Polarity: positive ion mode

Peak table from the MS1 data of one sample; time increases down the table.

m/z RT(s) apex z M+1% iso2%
367.321 428 5.8e3 1 25 -
297.240 428 5.1e3 - - -
280.263 428 3.2e3 - - -
238.943 428 2.8e3 - - -
530.320 428 1.5e4 1 26 -
503.243 428 4.6e3 - - -
472.359 428 3.6e3 - - -
117.959 428 3.6e3 - - -
488.357 428 2.1e4 - - -
239.966 428 3.3e3 - - -
383.277 428 3.3e3 - - -
403.283 429 1.1e4 1 22 -
221.120 429 4.8e3 2 28 -
124.963 429 3.0e3 - - -
445.332 429 3.0e3 - - -
573.371 429 1.1e4 - - -
550.628 429 9.4e3 - - -
286.681 429 3.2e3 - - -
218.151 429 3.0e3 - - -
634.339 429 6.6e3 1 37 -
229.142 429 5.3e3 - - -
359.239 429 3.0e3 - - -
471.332 429 3.0e3 - - -
450.315 430 6.5e3 - - -
255.945 430 4.0e3 - - -
82.014 430 3.0e3 - - -
538.342 430 3.6e3 - - -
437.195 430 3.9e3 - - -
201.974 430 3.5e3 - - -
399.769 431 3.9e3 - - -
166.106 431 3.0e3 - - -
124.960 431 3.0e3 - - -
790.556 431 3.2e3 - - -
421.268 431 7.8e3 - - -
425.214 431 6.5e3 - - -
706.523 431 4.8e3 1 41 -
485.113 431 3.8e3 1 38 -
143.959 432 6.8e3 - - -
341.178 432 1.4e4 1 19 -
282.635 432 1.3e4 - - -
508.308 433 1.6e4 - - -
810.590 433 1.1e4 1 35 -
727.567 433 8.5e3 1 38 -
828.546 433 4.9e3 1 53 -
798.544 433 3.9e3 - - -
574.377 433 3.1e3 - - -
834.597 433 2.9e3 - - -
546.350 433 2.4e4 1 25 -
725.554 433 1.6e4 1 38 -
753.584 433 9.9e3 1 39 -
867.539 433 7.3e3 1 44 -
285.221 433 5.6e3 1 23 -
835.660 433 5.3e3 1 45 -
271.616 433 4.7e3 - - -
284.144 433 2.8e3 - - -
502.260 433 1.1e4 1 19 -
567.271 433 7.9e3 - - -
513.263 433 6.0e3 2 57 -
479.243 433 4.4e3 - - -
552.295 433 4.2e3 - - -
604.200 433 3.9e3 1 38 -
893.559 433 3.5e3 - - -
294.618 433 3.4e3 - - -
496.792 433 3.1e3 - - -
506.293 433 1.4e4 - - -
810.596 433 1.1e4 - - -
470.571 433 8.3e3 - - -
504.778 433 5.9e3 1 51 -
806.570 433 5.8e3 - - -
926.543 433 5.6e3 1 50 -
991.577 433 5.6e3 - - -
300.289 433 5.2e3 - - -
565.263 433 4.3e3 - - -
514.268 433 4.0e3 2 67 -
812.614 433 3.2e3 - - -
909.543 433 3.2e3 - - -
426.313 433 3.1e3 - - -
466.942 434 2.2e4 - - -
468.562 434 2.1e4 1 18 -
392.292 434 2.0e4 1 22 -
484.250 434 1.9e4 - - -
477.312 434 1.7e4 2 47 -
463.250 434 1.6e4 - - -
469.116 434 1.5e4 - - -
425.302 434 1.3e4 1 23 -
478.317 434 1.2e4 2 37 -
534.302 434 1.0e4 1 34 29
265.166 434 1.0e4 - - -
447.282 434 9.2e3 - - -
282.143 434 9.0e3 - - -
788.610 434 8.7e3 - - -
953.619 434 8.6e3 1 60 -
471.832 434 8.5e3 - - -
987.569 434 8.3e3 1 49 69
423.287 434 8.3e3 1 23 -
244.654 434 7.6e3 2 41 -
388.392 434 7.1e3 1 28 -
975.610 434 6.6e3 1 47 -
716.591 434 6.5e3 1 57 34
926.555 434 5.9e3 1 48 41
705.589 434 5.8e3 1 37 -
262.630 434 5.8e3 - - -
806.561 434 5.3e3 - - -
736.933 434 4.6e3 2 130 -
563.278 434 4.6e3 - - -
561.250 434 3.8e3 - - -
592.468 434 3.7e3 1 29 -
762.601 434 3.7e3 - - -
513.762 434 3.6e3 - - -
496.284 434 3.4e3 - - -
908.536 434 3.3e3 - - -
812.603 434 3.2e3 - - -
732.607 434 3.0e3 - - -
910.559 434 2.9e3 1 58 -
717.962 434 2.8e3 2 71 -
478.322 434 1.1e4 2 39 -
261.643 434 1.1e4 - - -
470.686 434 8.8e3 - - -
283.141 434 7.3e3 - - -
704.577 434 4.6e3 - - -
266.170 434 4.2e3 - - -
464.261 434 3.4e3 - - -
507.328 435 6.7e3 - - -
273.152 435 3.0e3 - - -
510.622 435 1.3e4 - - -
507.836 435 4.3e3 - - -
784.580 435 4.1e3 - - -
441.780 435 3.0e3 - - -
733.402 435 1.1e4 1 44 -
379.283 435 1.0e4 1 21 -
473.301 435 1.0e4 1 18 -
617.350 435 4.0e3 - - -
274.673 436 1.9e4 2 31 -
756.550 436 6.1e3 - - -
401.264 436 5.4e3 1 29 -
209.119 436 4.5e3 - - -
341.304 436 1.7e4 1 23 -
478.386 436 1.0e4 - - -
282.277 436 4.5e3 - - -
445.117 436 4.4e3 1 46 -
518.316 436 2.9e3 - - -
516.400 436 2.9e3 - - -
485.111 436 1.7e4 1 35 25
564.261 436 1.0e4 - - -
374.302 436 6.5e3 1 23 -
383.278 436 3.2e3 - - -
496.339 437 1.7e4 1 19 -
504.399 437 5.4e3 - - -
354.293 437 5.0e3 - - -
104.106 437 2.3e4 1 5 -
560.370 437 1.1e4 1 26 -
354.288 437 5.0e3 - - -
582.232 437 3.3e3 - - -
400.305 437 3.1e3 - - -
472.363 437 3.7e3 - - -
788.620 438 5.3e3 - - -
570.275 438 3.1e3 - - -
751.410 439 1.6e4 1 37 -
234.040 439 6.5e3 - - -
494.352 439 1.0e4 1 20 -
265.650 439 5.3e3 - - -
515.338 439 4.2e3 - - -
487.249 439 3.1e3 - - -
514.327 439 1.5e4 - - -
340.392 440 6.3e3 - - -
359.240 440 3.4e3 - - -
319.194 440 3.3e3 - - -
263.237 440 1.6e4 - - -
377.265 440 1.6e4 1 24 -
337.274 440 1.4e4 - - -
439.235 440 9.8e3 1 26 -
355.283 440 9.4e3 1 32 -
470.420 440 5.4e3 - - -
383.207 440 3.7e3 - - -
197.621 440 3.6e3 - - -
317.181 440 1.0e4 1 20 -
536.407 440 9.2e3 - - -
245.224 440 7.7e3 - - -
508.434 440 7.4e3 1 28 -
752.516 440 3.8e3 - - -
746.567 440 3.1e3 - - -
335.150 441 9.5e3 1 20 -
733.397 441 4.2e3 1 45 -
243.210 441 3.3e3 - - -
554.474 441 2.8e3 - - -
280.232 441 6.8e3 - - -
443.251 441 3.2e3 - - -
575.501 441 2.8e3 - - -
450.296 441 4.8e3 - - -
702.535 442 3.5e3 - - -
311.255 442 3.6e3 - - -
326.304 442 3.1e3 - - -
445.335 442 3.0e3 - - -
361.234 443 1.7e4 - - -
184.985 443 1.0e4 - - -
225.911 443 8.5e3 - - -
709.491 443 4.0e3 - - -
538.344 443 3.8e3 - - -
658.509 443 3.6e3 1 43 -
516.389 443 3.4e3 1 43 -
